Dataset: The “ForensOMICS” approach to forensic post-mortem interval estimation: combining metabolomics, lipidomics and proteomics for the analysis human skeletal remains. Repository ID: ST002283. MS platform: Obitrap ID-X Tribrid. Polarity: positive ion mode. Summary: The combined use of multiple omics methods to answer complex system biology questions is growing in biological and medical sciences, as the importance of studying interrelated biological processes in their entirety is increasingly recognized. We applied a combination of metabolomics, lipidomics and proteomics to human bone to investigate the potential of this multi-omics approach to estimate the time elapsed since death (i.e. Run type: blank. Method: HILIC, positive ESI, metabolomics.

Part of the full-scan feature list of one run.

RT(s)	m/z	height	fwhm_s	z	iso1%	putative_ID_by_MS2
14	173.460	2.3e5	4	-	-
18	130.159	1.5e6	4	-	-
43	130.159	1.6e6	60	-	-
69	145.097	3.5e5	12	-	-
74	145.097	2.9e5	6	-	-
77	494.811	2.5e5	4	-	-
80	130.159	1.7e6	18	-	-
81	145.097	3.3e5	9	-	-
90	145.097	2.9e5	5	-	-
94	491.292	2.8e5	4	1	27
96	792.604	3.2e5	7	-	-
96	850.250	3.4e5	5	1	77
96	934.639	2.7e5	5	1	58
97	750.406	6.9e5	6	1	44
97	610.183	5.6e5	4	1	56
97	173.458	3.4e5	8	-	-
97	684.202	2.7e5	4	1	52
98	680.479	1.8e7	5	1	47
98	663.453	1.7e7	5	1	46
98	702.213	1.2e6	5	-	-
98	647.458	9.6e5	4	1	43
98	776.231	8.3e5	4	1	65
98	536.165	5.9e5	3	1	39
98	721.506	1.2e7	6	1	49
98	708.511	5.8e6	6	1	48
98	628.194	2.1e6	4	1	46
98	685.435	1.6e6	6	1	39
98	703.214	9.2e5	4	1	60
98	586.438	2.8e5	5	1	50
98	489.313	2.5e5	4	1	25
98	736.542	2.3e5	5	-	-
100	371.102	1.5e6	5	1	27
100	554.175	1.2e6	4	1	42
100	654.551	1.1e6	4	1	42
100	698.577	1.1e6	4	1	48
100	610.524	9.4e5	4	1	30
100	742.603	9.3e5	4	1	36
100	450.415	7.6e5	4	-	-
100	786.629	6.2e5	4	1	44
100	566.499	6.2e5	4	1	41
100	756.619	6.1e5	4	1	32
100	712.593	5.5e5	4	1	56
100	668.566	5.2e5	4	1	37
100	800.645	4.6e5	4	1	55
100	445.120	3.4e5	4	1	39
100	637.494	3.3e5	4	1	32
100	844.670	3.3e5	4	1	42
100	770.597	3.3e5	3	1	50
100	858.649	3.2e5	4	1	53
100	624.540	3.2e5	4	-	-
100	223.063	3.2e5	6	-	-
100	522.472	2.9e5	3	-	-
100	682.546	2.8e5	4	1	36
100	830.656	2.8e5	5	1	53
100	814.624	2.7e5	4	1	54
100	499.397	2.6e5	4	-	-
100	654.515	2.6e5	3	-	-
101	433.389	5.2e5	4	1	22
101	463.131	4.1e5	3	-	-	C23H25F3N2O5S [M+H-2H2O]+
102	538.467	1.6e6	4	1	28
102	582.493	1.5e6	4	1	34
102	494.441	1.4e6	4	1	28
102	626.519	1.3e6	5	1	35
102	375.347	1.2e6	5	1	26
102	163.075	1.1e6	3	1	8	C10H11O2+
102	361.331	8.3e5	4	1	20
102	420.405	5.9e5	5	1	23
102	405.358	4.9e5	4	-	-
102	403.378	4.2e5	5	1	29
102	526.394	4.1e5	6	2	49
102	343.154	2.9e5	3	-	-
102	451.419	2.9e5	4	-	-
102	786.592	2.9e5	5	1	56
102	742.566	2.8e5	4	-	-
102	361.222	2.5e5	4	-	-	C18H33O7+
102	365.136	2.5e5	3	-	-
102	902.676	2.4e5	5	1	49
102	608.385	2.2e5	7	-	-
102	508.457	2.1e6	6	1	34
102	464.431	1.1e6	4	1	35
102	466.410	8.3e5	4	1	26
102	670.546	8.2e5	5	1	43
102	419.373	8.1e5	5	1	31
102	392.374	7.2e5	4	1	32
102	510.436	6.9e5	5	1	27
102	548.407	5.1e5	3	2	49
102	422.384	5.1e5	5	1	26
102	714.572	4.8e5	5	1	50
102	447.405	3.1e5	4	-	-
102	513.412	3.0e5	3	-	-
102	830.618	2.9e5	5	1	38
102	758.598	2.6e5	5	1	52
102	441.355	2.5e5	3	-	-
102	444.380	2.5e5	2	-	-
102	946.702	2.5e5	5	1	66
102	990.729	2.3e5	5	1	57
103	485.290	8.6e6	4	1	32	C29H41O6+
103	502.316	7.6e6	4	1	33
103	543.342	6.9e6	4	1	34
103	267.172	3.4e6	4	1	13
103	530.347	3.1e6	4	1	36
103	552.483	2.9e6	5	1	35
103	480.426	2.4e6	5	1	29
103	338.341	1.6e6	3	1	19	C22H44NO+
103	436.400	1.6e6	5	1	26
103	376.176	1.4e6	4	1	27
103	651.473	1.2e6	4	1	51
103	211.109	8.7e5	4	-	-
103	614.447	8.1e5	5	2	71
103	570.420	6.9e5	5	2	58
103	669.483	6.1e5	4	-	-
103	636.460	6.1e5	4	2	83
103	592.433	6.0e5	4	2	101
103	347.316	5.7e5	4	1	21
103	359.149	5.4e5	4	1	27
103	556.405	5.4e5	4	2	48
103	554.462	5.0e5	5	1	32
103	578.417	4.9e5	5	2	51
103	337.201	4.7e5	4	-	-	C19H29O5+
103	228.196	4.4e5	5	-	-
103	534.391	4.3e5	5	2	83
103	618.348	4.2e5	4	1	26
103	727.535	3.6e5	4	-	-
103	155.047	3.5e5	4	-	-
103	962.697	3.4e5	3	1	43
103	378.358	3.4e5	6	-	-
103	598.488	3.2e5	4	-	-
103	226.180	3.2e5	4	-	-
103	354.285	3.1e5	3	-	-
103	512.379	3.0e5	4	2	77
103	691.465	3.0e5	4	1	41
103	381.131	2.9e5	4	-	-
103	325.225	2.9e5	4	-	-
103	529.407	2.8e5	6	-	-
103	557.439	2.6e5	5	-	-
104	596.509	3.6e6	5	1	35
104	524.452	2.5e6	5	1	31
104	333.300	1.7e6	4	1	19
104	354.337	1.2e6	4	1	20
104	149.060	1.2e6	4	1	8
104	337.104	9.9e5	4	1	17
104	702.499	6.3e5	4	2	59
104	658.473	6.3e5	4	2	65
104	336.326	5.8e5	5	1	27
104	408.369	5.7e5	5	1	25
104	507.271	5.6e5	5	1	29
104	600.431	4.5e5	5	2	60
104	364.342	4.2e5	4	-	-
104	680.988	4.2e5	4	-	-
104	622.444	4.0e5	4	2	69
104	644.457	3.9e5	4	2	78
104	391.342	3.8e5	5	-	-
104	412.390	3.7e5	4	-	-
104	327.008	3.2e5	6	-	-
104	376.319	3.1e5	4	-	-
105	684.561	7.0e6	3	1	38
105	640.535	5.6e6	4	1	39
105	568.478	3.3e6	4	1	33
105	394.353	2.2e6	3	1	23
105	377.327	1.4e6	3	1	22
105	350.327	1.4e6	4	1	26
105	319.284	1.2e6	4	1	16
105	452.395	7.1e5	4	1	24
105	496.421	6.6e5	4	1	32
105	370.296	5.0e5	5	1	32
105	418.244	4.7e5	4	-	-
105	666.470	4.4e5	4	2	67
105	724.512	4.0e5	5	2	98
105	688.484	3.6e5	3	2	88
105	814.073	3.5e5	7	-	-
105	746.525	3.4e5	4	2	105
105	443.335	3.4e5	2	-	-
105	329.005	3.3e5	4	-	-
105	776.474	3.3e5	4	1	44
105	710.497	3.1e5	4	2	76
105	414.322	2.9e5	3	-	-
105	452.358	2.3e5	4	-	-
105	728.588	8.7e6	3	1	46
105	612.504	4.2e6	3	1	33
105	438.379	3.3e6	3	1	25
105	380.337	1.1e6	3	1	22
105	336.311	8.8e5	3	1	24
105	363.311	6.8e5	3	1	29
105	711.504	4.8e5	7	-	-
105	820.499	3.8e5	3	1	63
105	584.358	3.7e5	3	-	-
105	768.538	3.5e5	3	2	77
105	421.353	2.9e5	3	-	-
105	540.410	2.8e5	3	-	-
106	772.614	1.0e7	3	1	47
106	816.640	9.7e6	2	1	45
106	700.556	5.3e6	2	1	38
106	656.530	4.7e6	3	1	42
106	482.405	3.4e6	2	1	23
106	526.431	2.3e6	4	1	31
106	291.253	2.2e6	3	1	20
106	305.268	2.1e6	3	1	15
106	424.364	1.7e6	3	1	27
106	468.390	1.6e6	4	1	28
106	322.295	1.1e6	3	1	20
106	308.279	8.0e5	3	-	-
106	151.096	6.9e5	4	-	-
106	307.248	6.1e5	3	-	-
106	540.447	6.1e5	3	1	29
106	908.551	5.7e5	2	1	38
106	672.411	5.4e5	4	-	-
106	335.279	5.0e5	4	-	-
106	628.384	5.0e5	2	1	52
106	584.473	4.6e5	3	1	23
106	864.525	4.3e5	3	1	63
106	277.128	4.1e5	3	-	-
106	352.306	4.1e5	4	-	-
106	328.321	3.9e5	3	-	-
106	157.049	3.9e5	3	-	-
106	299.110	3.4e5	3	-	-
106	444.333	3.1e5	2	-	-
106	502.374	3.0e5	2	-	-
106	732.510	2.9e5	2	2	89
106	496.384	2.8e5	3	-	-
106	488.359	2.7e5	4	-	-
106	366.322	2.6e5	3	-	-
106	203.091	2.6e5	3	-	-
106	584.436	2.5e5	3	-	-
106	349.295	2.4e5	3	-	-
106	458.348	2.3e5	3	-	-
106	249.206	6.6e5	4	-	-
108	904.692	1.1e7	3	1	50
108	948.719	1.1e7	4	1	51
108	860.666	8.7e6	4	1	48
108	992.745	7.8e6	4	1	54
108	832.635	7.1e6	3	1	48
108	788.609	6.0e6	3	1	43
108	744.583	4.4e6	4	1	43
108	570.457	2.4e6	3	1	31
108	614.483	2.3e6	3	1	33
108	512.415	1.2e6	2	-	-
108	556.441	1.2e6	3	1	31
108	760.463	1.0e6	4	1	41
108	600.468	1.0e6	4	1	31
108	716.437	7.6e5	3	1	33
108	494.812	5.5e5	3	-	-
108	532.384	3.9e5	3	-	-
108	628.499	3.9e5	3	-	-
108	634.452	3.3e5	4	-	-
108	716.552	3.3e5	4	-	-
108	952.577	3.0e5	3	1	55
108	996.604	2.5e5	2	-	-
108	590.426	2.5e5	3	-	-
109	505.390	1.9e7	4	2	55
109	483.377	8.4e6	4	2	56
109	876.661	6.8e6	4	1	50
109	658.510	1.4e6	4	1	33
109	804.489	9.9e5	4	1	45
109	475.365	4.1e5	4	-	-
109	551.345	3.7e5	3	2	64
109	518.890	5.8e5	4	2	57
109	126.055	2.9e5	14	-	-	C6H8NO2+
110	496.877	8.8e5	3	2	51
110	562.916	6.1e5	4	1	49
110	460.848	5.6e5	4	2	69
110	293.196	3.3e5	4	-	-
110	804.604	2.9e5	3	-	-
110	760.578	2.7e5	3	-	-
110	549.416	4.1e7	4	2	62
110	527.402	2.6e7	4	2	58
110	491.374	1.4e7	4	2	58
110	469.361	5.4e6	4	2	48
110	395.363	1.8e6	4	1	28
110	702.536	1.2e6	4	1	36
110	504.874	7.3e5	3	-	-
110	482.861	7.2e5	3	-	-
110	453.417	6.3e5	4	-	-
110	474.863	5.7e5	5	-	-
110	540.902	5.3e5	3	2	61
110	595.371	5.3e5	4	2	81
110	585.443	4.7e5	3	-	-
110	573.358	4.4e5	4	-	-
110	563.431	3.4e5	3	-	-
110	524.322	2.8e5	4	-	-
110	217.162	2.6e5	4	-	-
110	235.190	2.4e5	2	-	-
111	615.455	7.8e7	3	2	71
111	593.442	7.1e7	3	2	69
111	571.429	5.9e7	3	2	62
111	557.413	3.3e7	3	2	62
111	535.400	3.1e7	3	2	59
111	513.387	2.2e7	3	2	57
111	964.714	6.3e6	3	1	48
111	920.687	6.0e6	4	1	50
111	892.541	1.4e6	3	1	50
111	936.567	1.3e6	4	1	62
111	656.400	1.3e6	3	1	25	C34H58NO11+
111	848.515	1.3e6	4	1	52
111	980.594	1.1e6	3	1	46
111	746.562	9.9e5	3	1	44
111	790.588	9.5e5	2	-	-
111	499.314	9.5e5	3	2	52
111	688.520	8.3e5	3	-	-
111	612.374	8.3e5	3	1	43
111	644.494	8.0e5	4	-	-
111	607.457	7.3e5	3	2	54
111	651.484	6.9e5	2	2	125
111	629.471	6.4e5	3	2	94
111	568.348	6.1e5	3	-	-
111	617.384	6.1e5	3	2	84
111	584.929	5.8e5	3	-	-
111	732.547	5.3e5	4	-	-
111	526.887	5.3e5	3	-	-
111	776.573	4.8e5	3	-	-
111	834.613	4.6e5	3	-	-
111	766.531	2.7e5	3	-	-
111	820.598	2.6e5	3	-	-
111	193.159	2.3e5	3	-	-
111	637.468	6.2e7	4	2	69
111	521.327	1.3e6	4	2	60
111	673.494	6.1e5	5	2	58
111	639.397	4.5e5	4	-	-
111	628.952	4.2e5	4	-	-
111	606.942	3.9e5	4	-	-
111	661.912	3.0e5	3	-	-
111	477.358	2.6e5	2	-	-
112	579.426	2.6e7	4	2	65
112	228.196	2.3e6	4	1	16
112	543.340	1.2e6	4	2	64
112	695.509	3.6e5	4	2	78
112	650.967	3.0e5	4	-	-
112	659.481	5.6e7	4	2	71
112	681.494	5.4e7	3	2	79
112	601.439	3.1e7	4	2	62
112	437.374	1.4e6	4	-	-
112	700.427	1.2e6	3	1	35
112	543.398	5.7e5	3	2	67
112	672.983	4.4e5	3	-	-
112	499.372	4.2e5	4	-	-
112	705.437	2.4e5	3	-	-
112	570.914	2.2e5	3	-	-
113	623.452	3.1e7	3	2	72
113	565.353	1.5e6	3	2	51
113	521.384	5.4e5	4	-	-
113	565.410	5.3e5	4	2	75
113	214.180	3.9e5	3	-	-
114	703.507	6.1e7	3	2	74
114	725.520	5.7e7	3	2	81
114	667.479	3.5e7	4	2	69
114	645.465	3.5e7	3	2	68
114	788.479	1.5e6	3	1	46
114	587.366	1.3e6	4	2	50
114	744.453	1.1e6	4	1	51
114	609.379	9.5e5	5	2	86
114	587.423	7.8e5	3	2	72
114	717.518	5.6e5	3	-	-
114	609.437	5.6e5	6	2	108
114	739.534	4.9e5	3	2	71
114	680.483	3.2e5	4	-	-
114	330.209	2.8e5	2	-	-
114	747.534	4.5e7	4	2	76
114	689.492	2.5e7	5	2	76
114	832.505	1.1e6	4	1	53
114	631.392	8.0e5	4	2	67
115	769.547	3.2e7	5	2	83
115	173.461	2.8e6	8	-	-
115	519.042	2.6e6	3	3	74
115	680.981	4.8e5	3	-	-
115	711.505	2.5e7	5	2	72
115	533.718	9.8e6	4	3	101
115	876.531	1.0e6	5	1	53
115	653.406	7.1e5	4	2	80
115	653.463	6.8e5	5	2	62
115	528.042	5.7e5	2	3	101
115	631.951	4.4e5	4	-	-
115	207.159	3.5e5	3	-	-
115	728.028	3.4e5	4	-	-
116	548.393	1.5e7	4	3	93
116	675.419	6.3e5	3	2	72
116	675.476	6.0e5	5	2	80
116	557.727	3.8e5	3	-	-
116	733.518	2.7e7	4	2	73
116	791.560	2.6e7	4	2	86
116	755.531	2.6e7	3	2	87
116	813.573	2.2e7	3	2	94
116	777.544	2.2e7	3	2	79
116	835.586	1.9e7	3	2	96
116	563.068	1.8e7	3	3	91
116	524.374	5.9e6	3	3	92
116	513.322	2.5e6	3	2	49
116	491.309	2.1e6	3	2	48
116	469.296	1.3e6	4	2	52
116	509.699	1.1e6	5	3	102
116	697.489	1.0e6	3	2	47
116	964.583	7.2e5	3	1	50
116	920.557	6.4e5	4	1	53
116	542.719	6.2e5	5	3	71
116	697.432	5.0e5	3	2	78
117	577.744	1.6e7	3	3	104
117	857.599	1.5e7	3	2	95
117	799.557	1.3e7	3	2	83
117	592.419	1.2e7	3	3	92
117	879.612	8.3e6	3	2	96
117	821.570	7.9e6	3	2	84
117	539.049	7.8e6	3	3	101
